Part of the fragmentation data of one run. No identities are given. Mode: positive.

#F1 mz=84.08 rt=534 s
76.032:5 84.081:100

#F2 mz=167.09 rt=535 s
109.076:7 124.087:4 125.082:100 149.023:4 150.103:10 167.093:23

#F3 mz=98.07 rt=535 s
77.999:4 81.045:21 81.071:1 83.056:1 87.005:14 90.948:1 98.072:100

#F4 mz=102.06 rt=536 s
84.053:100 84.081:62 85.085:70

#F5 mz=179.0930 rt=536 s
95.061:15 137.082:100 179.093:17

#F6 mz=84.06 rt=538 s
83.061:1 84.045:100 84.056:64 84.064:48 84.081:12

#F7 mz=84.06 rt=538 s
83.061:1 83.956:1 84.045:100 84.056:65 84.064:44 84.081:10

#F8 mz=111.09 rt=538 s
83.061:1 84.081:1 88.005:34 93.070:1 94.066:3 96.056:1 96.069:1 97.010:13 111.092:100

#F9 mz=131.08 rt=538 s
79.000:4 85.077:61 88.005:100 97.010:38 98.048:8 115.964:21

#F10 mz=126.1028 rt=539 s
81.045:2 82.066:9 83.061:7 84.056:15 84.069:2 84.082:6 85.040:2 85.077:34 86.084:14 96.081:4 97.076:2 98.072:2 99.092:4 109.076:46 111.079:2 112.064:2 126.103:100

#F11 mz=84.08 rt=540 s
83.061:1 84.045:100 84.056:66 84.064:44 84.081:11

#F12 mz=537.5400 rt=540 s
281.295:22 282.279:100 299.306:13

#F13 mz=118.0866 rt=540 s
76.051:1 76.059:1 76.934:11 80.057:1 94.944:5 100.113:5 118.087:100

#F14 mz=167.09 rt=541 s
85.077:3 109.077:12 111.092:4 112.087:3 124.087:5 125.082:100 126.103:5 149.023:3 150.103:21 167.093:24

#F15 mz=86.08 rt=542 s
85.077:22 86.007:2 86.044:43 86.061:62 86.073:13 86.080:83 86.085:100 86.097:28

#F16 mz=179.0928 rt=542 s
95.061:16 110.072:3 120.056:4 137.082:100 161.082:3 179.093:18

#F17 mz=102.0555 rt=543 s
84.053:88 84.082:100 84.923:43 85.085:57 100.007:69

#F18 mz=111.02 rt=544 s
79.000:5 83.061:3 84.081:4 88.005:100 93.071:3 94.066:8 96.069:3 97.010:47

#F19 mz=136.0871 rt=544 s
82.066:1 83.061:2 93.046:2 95.061:42 96.069:18 108.089:3 109.076:25 119.061:5 121.845:1 136.087:100

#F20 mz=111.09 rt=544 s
79.000:1 83.061:1 84.081:1 88.005:28 93.070:1 94.066:4 96.069:1 97.010:11 111.092:100

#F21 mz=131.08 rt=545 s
85.077:100 88.005:51 89.941:11 97.010:19 98.048:17 107.951:4 115.964:12

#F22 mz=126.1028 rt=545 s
81.045:2 82.066:9 83.061:6 84.056:9 84.081:7 85.040:2 85.077:35 86.084:15 96.081:4 97.077:3 98.072:2 99.092:5 109.076:47 111.080:2 126.103:100

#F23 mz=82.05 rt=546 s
80.058:3 82.049:54 82.053:100

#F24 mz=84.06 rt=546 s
78.890:1 84.056:100

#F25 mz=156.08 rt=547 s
97.076:6 98.048:33 110.072:100 114.067:8 139.074:26

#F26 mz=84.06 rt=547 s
83.061:1 84.045:100 84.056:75 84.064:44 84.081:13

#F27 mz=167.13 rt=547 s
109.077:7 124.087:5 125.082:100 126.103:4 149.023:4 150.103:14 167.129:17

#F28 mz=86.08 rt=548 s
85.077:27 86.006:2 86.037:10 86.044:59 86.061:58 86.073:15 86.080:81 86.085:100 86.097:17

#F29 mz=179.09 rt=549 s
95.061:15 120.056:4 137.082:100 161.082:3 179.093:18

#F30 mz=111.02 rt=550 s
79.000:3 83.061:3 84.081:3 88.005:100 93.070:3 94.066:10 96.056:4 96.069:4 97.010:42

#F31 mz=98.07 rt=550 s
77.999:2 81.045:17 81.053:4 81.071:1 83.057:1 87.005:10 90.884:1 90.948:1 98.072:100

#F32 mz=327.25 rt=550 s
109.102:34 127.112:100 327.253:16

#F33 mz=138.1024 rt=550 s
80.050:9 81.045:5 81.071:1 82.066:5 82.074:2 83.061:9 84.056:4 94.066:4 95.061:14 96.056:9 96.081:2 96.089:1 97.040:3 97.077:38 98.085:2 111.092:7 114.959:1 120.056:2 121.076:29 138.103:100

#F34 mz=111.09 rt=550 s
79.000:2 83.061:1 84.081:2 88.005:33 93.071:1 94.066:4 96.056:1 96.069:1 97.010:12 111.092:100

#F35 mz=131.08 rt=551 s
79.000:4 85.077:100 88.005:46 89.940:3 90.056:3 97.010:14 98.048:10 113.883:3 115.964:12 121.967:4

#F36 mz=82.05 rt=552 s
81.045:38 82.049:70 82.053:100 82.066:83

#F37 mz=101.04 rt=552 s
83.050:100 84.069:38 84.081:54 89.003:22

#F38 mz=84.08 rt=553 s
83.061:1 84.045:100 84.056:78 84.064:50 84.081:14

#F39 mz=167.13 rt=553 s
109.076:7 124.087:3 125.082:100 126.102:3 150.103:11 167.129:13

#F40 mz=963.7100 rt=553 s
127.112:23 327.253:90 349.235:73 493.350:100

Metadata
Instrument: Q Exactive
Material: mixture of 137 standard compounds
Dose: 1 uM
Method: Q Exactive
Run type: standard
Project: 137 Standarts QE No Background
Repository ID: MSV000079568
